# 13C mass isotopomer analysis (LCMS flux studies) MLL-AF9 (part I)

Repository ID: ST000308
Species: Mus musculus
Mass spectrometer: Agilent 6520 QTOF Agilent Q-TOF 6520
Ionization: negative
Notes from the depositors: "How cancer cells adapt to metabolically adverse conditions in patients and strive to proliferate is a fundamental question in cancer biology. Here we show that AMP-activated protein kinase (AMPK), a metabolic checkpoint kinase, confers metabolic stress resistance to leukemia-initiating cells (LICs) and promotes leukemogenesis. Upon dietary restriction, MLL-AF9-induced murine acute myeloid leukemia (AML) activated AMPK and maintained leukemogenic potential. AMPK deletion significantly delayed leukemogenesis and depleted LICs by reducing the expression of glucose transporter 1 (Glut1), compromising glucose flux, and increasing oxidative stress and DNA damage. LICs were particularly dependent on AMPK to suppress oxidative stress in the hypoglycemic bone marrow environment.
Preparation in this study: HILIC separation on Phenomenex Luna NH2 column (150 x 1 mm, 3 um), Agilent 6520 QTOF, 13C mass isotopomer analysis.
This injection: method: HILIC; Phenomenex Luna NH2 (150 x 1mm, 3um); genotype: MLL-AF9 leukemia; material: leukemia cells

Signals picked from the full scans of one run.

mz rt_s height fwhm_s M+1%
192.065 361 5.9e3 58 -
766.516 367 6.2e4 55 43
716.519 369 6.4e3 58 -
840.573 371 8.5e3 59 -
791.563 373 2.2e4 58 -
599.231 376 7.1e3 78 -
790.560 377 4.6e4 57 -
303.049 383 7.3e3 49 20
135.031 385 7.9e3 45 -
267.072 386 6.2e4 49 16
130.050 388 5.0e4 49 -
793.535 397 2.5e4 94 -
190.053 397 7.7e3 13 12
175.042 398 1.1e4 284 -
816.573 401 4.8e4 54 48
792.533 403 5.1e4 97 -
166.017 403 1.0e4 13 10
842.582 409 9.6e3 76 -
794.532 410 2.3e4 92 -
855.554 410 6.4e3 46 55
795.534 414 9.2e3 97 -
180.065 425 2.2e4 46 -
881.569 426 2.4e4 43 51
316.115 427 6.5e3 45 -
736.548 430 2.3e4 38 -
886.553 434 7.8e4 43 -
521.032 434 7.7e3 22 -
271.003 435 2.7e4 30 9
909.554 435 9.3e3 47 -
749.079 435 6.2e3 16 23
124.007 436 7.7e5 27 3
249.019 436 2.9e4 22 -
499.049 436 2.0e4 17 16
907.584 436 8.4e3 36 49
885.550 437 1.5e5 43 -
835.534 437 8.0e4 41 48
887.557 437 2.7e4 44 -
381.109 437 2.6e4 33 14
911.565 437 6.0e3 44 -
809.518 439 1.4e4 44 49
837.540 441 1.4e4 42 26
888.568 441 7.9e3 45 -
861.549 445 7.3e4 40 -
863.557 445 1.2e4 42 30
846.655 445 8.4e3 46 -
647.464 445 8.3e3 40 41
242.079 449 1.7e4 57 -
806.501 449 6.1e3 28 -
292.071 451 1.7e4 51 10
818.554 451 1.7e4 94 53
862.553 452 3.7e4 40 -
775.548 453 2.1e4 30 -
820.552 454 8.5e3 70 -
776.563 456 1.2e4 122 -
752.538 461 1.5e4 83 49
782.502 462 1.0e4 42 51
803.583 462 7.3e3 166 -
320.124 462 6.2e3 15 -
300.038 464 9.2e4 8 10
983.568 464 8.4e3 25 59
189.047 476 2.9e4 24 -
221.011 476 1.5e4 31 15
186.044 477 1.6e4 24 -
223.018 477 8.5e3 30 16
187.041 478 6.2e4 24 -
626.535 478 1.3e4 27 48
188.048 479 1.3e4 25 -
118.050 489 1.6e4 36 -
596.524 492 1.1e4 57 -
732.481 492 9.9e3 75 46
572.481 493 3.3e5 74 37
759.500 507 7.2e3 91 -
524.298 510 4.4e4 18 29
758.497 511 1.5e4 96 -
127.050 518 6.5e4 36 -
146.064 520 4.5e4 36 13
145.061 523 7.3e5 36 -
203.019 524 1.6e4 43 9
218.102 536 1.9e4 55 -
128.035 538 1.3e5 58 -
804.568 542 8.8e3 184 -
129.038 545 9.0e3 58 -
779.555 546 1.0e4 123 -
802.580 548 1.3e4 173 -
780.549 548 9.6e3 133 42
778.552 552 2.1e4 124 -
838.398 554 9.9e3 70 -
114.020 561 1.8e4 26 -
131.045 563 1.3e5 27 6
113.035 563 2.4e4 27 -
189.004 566 5.9e3 28 -
635.208 569 8.1e3 340 -
192.033 575 1.7e4 54 -
146.048 578 5.9e3 49 -
217.082 585 1.6e4 66 -
203.066 585 7.5e3 71 12
154.061 589 2.1e4 43 -
738.507 590 1.2e4 177 -
764.527 590 6.6e3 168 -
442.133 591 1.3e4 257 -
